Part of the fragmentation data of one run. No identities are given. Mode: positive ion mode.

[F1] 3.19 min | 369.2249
108.995 32
161.093 22
167.069 22
175.107 28
197.133 19
220.108 20
235.120 23
237.019 19
245.121 28
259.094 20
261.094 19
266.073 28
269.170 22
284.128 22
285.973 32
300.084 24
309.168 22
337.090 26
341.261 28
345.107 20
347.154 35
351.048 24
351.163 22
362.211 24
367.140 24
367.172 58
367.205 54
369.222 100

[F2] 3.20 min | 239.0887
93.920 23
113.019 16
121.065 17
159.076 20
163.069 35
166.961 13
175.118 19
177.099 17
179.038 14
181.089 15
187.067 16
189.115 5
192.220 13
193.832 2
194.157 18
195.137 14
197.049 18
198.014 18
218.999 11
219.105 20
219.149 14
220.111 12
221.113 11
222.153 13
222.185 16
232.217 7
237.106 19
239.087 100

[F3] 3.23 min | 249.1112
97.928 23
101.108 27
130.961 38
133.062 27
141.066 28
143.061 29
146.967 31
157.019 32
157.059 25
157.087 31
158.066 25
166.062 23
169.079 38
171.078 25
183.095 25
186.024 18
189.049 24
198.062 29
202.045 28
203.079 16
227.945 25
232.075 16
247.093 38
249.111 100

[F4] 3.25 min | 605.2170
182.993 13
199.069 13
216.070 11
237.025 14
237.093 12
249.120 11
267.133 11
282.110 14
282.146 12
307.114 11
321.121 11
323.146 15
339.165 10
353.263 13
363.182 11
373.107 15
391.056 13
409.117 11
417.156 10
422.105 15
434.209 11
436.156 10
471.114 18
484.137 10
530.735 14
562.708 12
603.200 23
605.222 100

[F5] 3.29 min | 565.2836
109.027 5
179.086 7
181.062 8
223.103 7
261.133 5
267.159 14
300.115 5
305.157 6
323.150 15
324.152 6
334.209 5
337.101 6
342.059 6
349.152 8
375.147 6
380.167 7
386.147 6
391.138 6
400.141 6
464.068 7
466.193 7
479.109 8
526.533 6
537.321 6
544.983 8
562.830 6
563.134 15
565.282 100

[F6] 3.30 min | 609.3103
133.081 27
181.030 18
181.051 19
203.138 22
233.097 20
261.953 18
266.148 20
267.162 20
297.146 32
314.094 23
321.139 21
322.170 22
326.198 25
335.221 19
364.943 26
365.136 29
365.189 18
366.141 19
367.175 35
371.213 20
429.935 24
472.666 21
520.754 23
593.368 22
600.336 27
607.165 20
607.225 28
609.310 100

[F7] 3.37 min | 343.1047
86.976 17
97.028 18
99.048 20
109.039 22
109.102 20
117.155 23
137.060 22
140.049 19
143.106 19
149.096 19
155.040 17
163.076 64
164.080 21
181.049 100
183.052 18
184.088 22
196.142 18
199.060 43
203.107 17
213.142 16
262.989 17
266.194 25
267.153 16
275.179 19
282.089 16
305.171 17
325.092 23
341.189 18

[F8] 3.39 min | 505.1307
166.098 9
181.049 13
193.013 9
199.066 8
209.076 10
209.155 16
226.152 11
242.098 9
255.019 9
265.152 9
280.120 9
281.131 9
292.983 8
295.099 9
307.114 9
343.098 10
349.193 12
358.113 9
424.103 10
431.227 9
471.299 9
473.259 9
480.199 10
487.258 9
501.759 11
502.120 11
503.256 9
505.130 100

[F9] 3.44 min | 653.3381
151.029 11
181.052 10
221.119 10
230.108 9
265.139 8
266.993 12
269.144 8
270.108 9
295.075 8
309.102 9
323.154 9
343.102 14
369.220 15
371.332 8
384.163 9
391.135 11
399.087 10
409.214 9
413.213 8
433.243 9
500.997 8
525.561 12
531.799 9
547.253 9
587.044 8
597.701 9
651.835 12
653.333 100

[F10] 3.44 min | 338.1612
164.101 15
166.065 15
179.073 16
188.109 18
223.752 15
225.067 15
226.149 14
229.089 13
241.068 12
243.827 18
249.208 16
259.213 14
263.150 19
263.315 12
266.138 12
267.151 13
277.154 12
293.215 14
300.191 13
301.144 12
307.076 14
315.090 13
324.701 14
327.670 17
329.189 20
336.188 13
336.261 13
338.161 100

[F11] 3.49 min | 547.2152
99.024 14
185.948 18
193.099 13
218.990 14
239.098 13
262.208 16
263.098 16
265.104 13
267.156 30
287.183 15
307.108 16
307.153 20
323.161 13
345.048 16
346.828 14
369.130 24
375.710 16
428.137 19
463.164 15
479.741 16
487.145 13
522.604 13
526.993 18
540.916 13
544.210 23
545.251 17
545.713 15
547.217 100

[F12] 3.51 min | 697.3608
137.057 26
183.119 29
189.131 25
227.063 25
240.000 24
265.084 23
268.146 23
281.144 35
287.149 26
317.209 23
321.117 26
326.183 25
351.183 28
369.231 28
373.156 25
395.172 23
413.189 24
451.244 23
453.220 28
538.156 28
547.724 28
578.161 26
584.765 26
600.190 26
674.308 27
694.436 28
695.318 23
697.361 100

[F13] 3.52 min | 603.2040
135.077 15
137.062 20
181.057 16
197.080 15
225.147 13
239.079 12
247.930 12
248.078 13
259.848 11
265.142 15
271.021 16
303.147 13
309.084 17
311.149 12
322.059 17
339.166 12
355.166 12
359.070 17
361.128 19
365.134 15
370.140 17
386.069 15
397.144 14
402.106 14
435.109 14
451.129 12
457.259 15
603.208 100

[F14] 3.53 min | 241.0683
98.020 13
115.083 11
119.085 17
135.132 3
139.068 16
145.101 12
155.058 13
159.059 12
163.074 12
173.065 16
181.048 49
181.110 13
186.801 17
201.935 6
205.084 6
207.138 12
215.058 17
222.937 9
226.137 17
232.120 15
239.084 26
239.110 15
241.069 100

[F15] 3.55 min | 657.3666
139.075 23
151.042 28
182.052 25
248.065 27
267.147 41
292.017 26
325.150 25
328.130 29
352.190 24
355.155 27
377.181 29
392.218 24
409.129 27
546.662 42
584.501 34
596.140 24
597.293 30
610.975 38
615.258 23
629.249 26
637.187 25
644.857 34
651.993 33
654.348 29
655.260 27
655.350 60
655.846 51
657.357 100

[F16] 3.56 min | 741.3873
122.033 13
161.101 14
167.036 11
167.069 12
168.069 10
177.104 12
219.096 11
263.111 10
298.284 12
367.122 13
369.218 18
379.175 12
395.211 11
418.897 11
437.171 13
449.272 16
453.255 11
521.181 11
535.629 11
539.062 11
545.258 12
547.310 11
554.668 12
587.189 13
597.341 12
654.328 11
734.941 14
741.387 100

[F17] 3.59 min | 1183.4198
186.056 14
205.075 16
241.013 14
265.110 25
277.064 13
288.314 18
312.727 21
313.107 15
331.113 12
441.152 15
443.148 15
456.957 16
457.118 14
544.212 12
571.652 15
594.595 13
600.195 12
602.283 13
603.200 100
604.200 52
605.017 17
605.199 18
605.222 12
605.229 16
606.173 12
634.201 15
806.142 18
1183.433 15

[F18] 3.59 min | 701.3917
152.063 29
158.068 29
181.050 37
184.080 37
190.024 38
207.118 29
213.049 29
225.111 31
269.127 37
299.137 30
325.110 38
336.184 32
353.199 30
377.065 31
383.188 32
407.255 32
517.140 30
524.152 36
527.127 37
529.222 32
542.639 35
600.702 32
648.141 30
666.346 30
684.241 32
699.377 53
699.444 31
701.387 100

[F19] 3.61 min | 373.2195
95.083 31
109.100 61
119.093 35
120.090 32
123.075 28
133.101 29
135.117 47
137.092 30
140.074 30
150.121 28
151.110 29
155.092 34
161.055 28
187.062 30
191.143 30
192.049 28
192.143 28
193.156 66
209.056 31
211.170 100
212.171 28
237.147 35
280.103 28
283.113 28
290.172 28
299.127 32
333.238 34
371.232 28

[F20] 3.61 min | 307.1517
95.009 8
111.890 12
125.097 7
135.079 10
138.124 8
139.014 11
153.069 11
155.110 9
156.093 12
165.055 9
165.086 9
169.045 8
169.074 9
187.144 10
194.978 8
211.075 10
212.042 8
215.041 12
221.990 8
247.169 9
248.090 8
258.966 9
280.830 8
291.102 8
292.094 8
305.152 9
305.165 13
307.149 100

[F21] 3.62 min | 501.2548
103.037 20
155.067 28
265.168 20
269.069 21
271.103 21
279.112 20
283.059 19
295.072 24
306.103 20
307.149 20
321.174 27
324.095 19
336.330 19
341.129 21
347.162 22
349.093 23
371.194 21
384.108 27
389.231 23
454.760 24
481.272 21
490.255 25
490.754 19
491.266 20
498.752 41
499.188 68
499.246 34
501.252 100

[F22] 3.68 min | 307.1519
104.078 8
112.990 8
123.009 10
151.076 10
166.925 9
176.107 8
177.009 11
191.245 12
193.032 14
194.976 15
202.093 9
214.230 12
245.118 9
245.988 14
246.063 8
247.157 11
248.119 12
248.796 10
263.095 9
268.064 7
273.116 8
285.092 13
291.099 15
292.898 11
299.254 10
305.129 30
305.171 12
307.152 100

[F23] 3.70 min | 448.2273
133.088 8
165.980 5
193.060 5
197.871 5
215.108 7
247.102 5
263.153 5
265.140 7
274.149 6
291.095 5
326.151 6
328.218 6
359.142 5
363.159 6
387.149 7
390.226 6
413.221 6
425.144 5
437.232 18
437.742 14
438.234 10
439.758 5
440.539 6
445.237 5
445.740 5
446.127 8
446.256 8
448.225 100

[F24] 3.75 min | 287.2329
113.062 18
152.970 18
163.105 11
165.068 11
181.124 12
184.170 100
185.145 21
185.172 11
199.026 15
212.988 12
217.083 15
223.139 10
226.056 11
249.041 13
252.205 10
253.078 11
265.023 11
267.048 8
268.110 13
277.130 15
285.109 13
285.176 11
285.277 11
287.234 18

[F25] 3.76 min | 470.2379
80.969 9
136.080 13
177.112 10
225.079 11
233.052 11
233.076 13
235.141 12
257.010 10
261.110 12
261.118 10
261.127 15
268.019 9
277.067 13
308.689 11
361.163 13
385.159 10
394.053 11
395.105 9
424.140 9
434.175 11
448.289 13
449.238 11
452.280 13
459.739 21
467.264 11
467.758 10
468.266 25
470.243 100

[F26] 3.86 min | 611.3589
75.880 16
113.089 17
119.087 16
133.092 15
167.069 16
177.110 19
233.078 14
253.075 15
267.149 14
268.126 16
320.180 14
347.152 15
385.112 17
400.169 15
468.194 16
479.157 18
514.288 15
522.195 15
524.777 15
524.955 24
539.709 18
568.288 16
608.317 18
609.257 27
609.292 22
609.336 20
609.842 15
611.350 100

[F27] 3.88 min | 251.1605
91.064 8
93.937 15
132.835 22
157.099 13
159.111 15
165.130 14
169.009 7
175.142 7
176.110 17
176.805 15
180.089 11
193.124 22
194.004 7
197.136 17
201.076 13
207.147 19
209.073 22
211.096 17
217.095 19
229.074 10
229.990 10
233.143 13
249.063 14
249.113 24
249.146 19
249.227 20
251.159 100

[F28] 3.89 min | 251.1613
105.002 13
105.067 21
113.965 20
123.082 9
146.062 21
189.087 23
189.128 14
205.172 21
211.095 19
231.127 23
232.063 29
235.162 18
244.950 3
247.085 17
249.076 23
249.145 23
251.162 100

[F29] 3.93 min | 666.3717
221.144 83
272.091 67
298.232 81
324.149 63
325.200 76
331.200 71
346.102 64
349.160 70
351.195 100
353.194 73
366.241 70
404.704 64
469.146 67
497.679 84
500.262 83
509.892 81
548.796 74
567.235 76
582.841 67
609.176 66
617.471 71
640.235 79
648.800 91
662.668 71
663.421 69
663.907 69
664.394 67
666.366 91

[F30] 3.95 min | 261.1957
102.922 3
109.999 14
125.093 29
136.087 16
145.096 15
173.038 25
176.094 21
176.123 22
179.113 18
188.153 14
205.123 15
207.052 16
214.079 18
215.134 17
219.129 19
223.163 25
230.066 14
243.181 23
246.148 24
259.021 15
259.094 12
261.197 100

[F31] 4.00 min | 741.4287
133.090 67
177.110 98
182.098 56
237.056 52
241.109 55
261.120 55
291.123 50
325.153 51
362.169 53
367.221 55
377.866 55
384.690 53
389.200 49
479.196 48
503.187 59
511.107 48
536.791 50
573.795 64
575.126 52
603.339 77
664.857 48
671.773 48
683.217 48
738.264 78
739.229 100
739.300 77
739.756 51
739.885 62

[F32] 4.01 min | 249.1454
104.059 7
131.999 5
133.067 6
134.049 7
135.053 9
142.055 5
173.164 7
176.086 5
179.118 8
185.102 6
195.134 6
197.085 10
198.875 5
203.134 7
225.058 7
227.792 6
231.081 5
231.241 7
232.132 5
233.155 5
234.062 6
235.208 8
247.082 10
247.131 4
249.146 100

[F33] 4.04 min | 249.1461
105.069 9
116.061 30
147.057 21
147.110 23
167.074 18
176.110 21
189.096 15
206.094 15
210.102 22
229.062 22
233.143 24
247.135 25
247.170 17
249.147 100

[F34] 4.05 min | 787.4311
133.090 36
135.042 42
199.111 44
207.081 60
261.027 41
317.107 40
325.169 41
325.196 43
357.138 41
365.137 52
366.096 45
367.927 43
377.181 36
412.332 39
413.185 36
415.178 38
488.244 37
506.129 39
566.979 49
589.675 42
615.248 46
631.867 47
657.375 40
739.973 56
784.267 41
785.253 73
785.565 49
787.423 100

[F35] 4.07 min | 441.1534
100.112 49
157.017 46
173.093 75
193.090 61
198.081 65
209.148 65
224.077 55
228.012 48
239.159 52
249.148 54
307.201 56
315.048 68
317.110 51
356.653 61
371.168 62
382.130 66
383.247 62
393.212 55
405.192 51
406.232 56
407.279 52
411.197 49
421.246 51
425.276 56
426.282 51
433.201 51
439.199 65
439.259 100

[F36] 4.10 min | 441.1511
121.100 17
133.069 18
147.047 21
147.086 17
161.063 17
163.072 20
168.109 22
195.095 19
204.090 18
205.041 17
232.035 19
251.163 20
279.811 18
287.187 18
293.126 21
333.162 20
333.340 18
341.136 17
347.055 18
359.168 18
367.263 20
369.234 18
383.150 17
405.226 18
438.232 16
438.258 16
439.197 29
441.147 100

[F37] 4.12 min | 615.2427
163.034 33
168.079 27
194.113 47
195.101 53
215.029 25
353.196 27
395.461 27
416.245 27
417.920 27
432.009 29
435.271 24
441.148 100
442.158 63
443.145 26
509.237 25
514.808 28
517.154 24
539.275 28
556.596 26
589.289 35
591.310 26
593.791 34
612.004 29
613.221 46
613.255 42
613.341 30
613.670 24
615.245 48

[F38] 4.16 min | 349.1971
95.974 27
100.062 21
107.045 18
107.090 15
121.063 21
129.986 16
135.081 19
141.028 17
150.062 23
165.089 16
179.072 18
181.051 19
187.100 19
192.088 21
205.078 18
213.087 20
221.148 20
227.138 23
227.852 20
249.161 22
251.171 21
271.736 27
303.175 16
329.330 22
331.227 22
347.157 40
347.182 20
349.197 100

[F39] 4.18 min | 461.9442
116.862 46
117.093 37
124.082 39
147.021 26
177.115 36
181.078 26
189.178 47
197.138 29
199.125 33
221.138 35
222.759 30
238.089 30
249.098 26
249.145 26
251.131 26
265.157 35
265.960 27
271.169 36
296.170 29
319.169 30
340.229 33
348.090 28
419.245 29
423.218 29
452.234 30
459.227 100
459.259 36
460.269 29

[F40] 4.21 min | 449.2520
105.069 31
119.931 31
123.035 36
200.977 37
227.148 51
245.141 69
249.145 49
279.189 52
307.208 32
311.114 33
333.231 41
334.235 36
335.149 40
345.096 38
380.214 33
381.294 42
394.255 33
395.215 39
406.131 36
407.203 40
413.208 56
429.204 35
429.246 35
431.219 32
434.267 34
434.731 52
446.366 32
449.250 100

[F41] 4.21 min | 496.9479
137.064 47
166.095 48
170.030 51
184.039 46
188.106 50
210.115 56
221.086 49
221.144 66
232.139 48
248.037 50
254.152 55
265.162 52
271.094 68
276.160 60
287.166 52
297.168 46
339.132 46
388.260 54
397.486 59
437.245 54
437.259 46
449.479 47
455.312 60
491.273 59
493.766 60
495.219 75
495.251 100
495.299 84

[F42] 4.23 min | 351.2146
109.066 6
132.178 5
137.076 5
147.042 5
147.079 4
151.066 4
160.031 6
164.121 8
168.143 6
187.841 5
198.796 6
233.149 6
235.086 4
255.147 4
269.846 7
279.092 5
291.157 6
294.129 5
316.098 6
317.203 4
321.164 5
331.185 4
332.247 5
333.201 5
348.186 5
349.196 21
349.242 5
351.214 100

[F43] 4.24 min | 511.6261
133.084 50
158.875 49
166.090 51
188.101 46
199.115 68
210.122 100
236.125 46
243.153 59
254.142 50
265.162 44
287.173 45
301.841 55
311.082 54
322.160 45
375.216 48
388.141 50
415.238 87
421.999 53
428.070 50
437.237 51
452.263 49
483.935 46
491.263 45
495.185 53
503.942 50
504.312 46
509.266 95
509.308 63

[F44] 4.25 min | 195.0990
124.068 25
146.057 25
161.065 24
163.039 25
167.141 21
175.108 14
177.139 12
193.079 22
193.120 48
193.204 3
195.098 100

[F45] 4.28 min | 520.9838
108.085 28
120.075 28
137.057 34
177.110 32
186.113 33
221.138 100
241.109 26
243.148 26
265.164 27
287.179 27
292.146 25
309.190 33
337.057 27
431.298 31
435.242 25
449.314 28
453.937 28
462.188 25
492.202 28
500.164 26
503.312 25
517.874 26
518.014 34
518.608 26
518.989 25
519.193 61
519.253 31
519.295 57

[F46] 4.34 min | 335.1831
151.071 18
162.062 23
181.060 12
200.918 22
208.107 16
211.072 32
218.093 32
225.106 28
247.138 21
253.167 20
254.029 21
266.707 23
268.752 19
275.152 25
289.143 18
315.118 16
317.164 19
317.203 20
319.162 11
329.131 21
332.106 18
333.157 17
333.186 48
333.213 22
335.185 100

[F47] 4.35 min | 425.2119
89.917 40
104.920 33
139.045 30
163.113 36
186.002 36
215.090 46
223.139 32
231.039 39
267.078 37
270.890 32
273.050 35
275.133 29
290.074 31
308.158 34
337.159 40
361.201 33
365.206 32
377.162 33
399.254 31
407.283 33
409.238 40
409.274 32
414.910 31
415.661 46
421.659 31
423.239 100
423.424 50
425.207 71

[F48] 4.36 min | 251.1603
86.872 14
111.048 13
114.031 6
119.087 17
120.066 14
128.062 12
147.117 15
163.121 11
168.169 11
169.056 13
185.980 11
186.021 6
192.082 10
209.098 20
211.978 9
215.140 11
230.994 9
231.087 9
235.135 12
244.246 11
249.117 14
249.140 11
251.161 100

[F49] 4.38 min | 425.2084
91.058 54
92.047 78
117.076 66
123.046 71
143.078 53
147.066 66
157.102 60
163.072 54
193.033 60
195.090 78
196.943 60
201.145 76
201.161 60
227.081 57
245.917 79
250.926 76
267.267 74
282.046 65
327.152 65
366.245 72
393.196 56
398.137 59
407.239 54
409.117 54
422.220 59
423.189 88
423.236 100
423.276 57

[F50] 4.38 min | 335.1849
75.007 10
92.087 15
122.046 21
122.097 20
143.106 15
167.061 20
201.130 15
205.066 18
206.085 24
208.070 14
219.105 15
223.053 17
229.131 14
239.122 19
245.118 16
271.153 11
273.113 16
277.181 19
278.175 18
279.169 15
282.932 17
305.091 12
317.213 13
319.177 12
330.809 18
333.164 51
333.193 14
335.182 100

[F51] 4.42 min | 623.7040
163.075 52
177.110 52
179.073 69
187.114 71
241.158 56
243.159 61
249.123 54
298.177 63
307.159 58
319.194 69
325.171 56
339.117 81
344.187 61
364.214 51
365.122 58
478.147 56
484.956 69
509.124 52
559.083 69
566.145 60
583.279 56
596.602 69
597.356 57
603.026 88
621.283 96
621.371 100
621.678 69
622.035 56

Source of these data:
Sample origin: Homo sapiens
MS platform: maXis
Sample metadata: method: electrospray ionization (positive), C18 reverse phase, maXis Impact; clinical group: healthy; material: skin swab; extract: ethanol-water (1:1)
Dataset: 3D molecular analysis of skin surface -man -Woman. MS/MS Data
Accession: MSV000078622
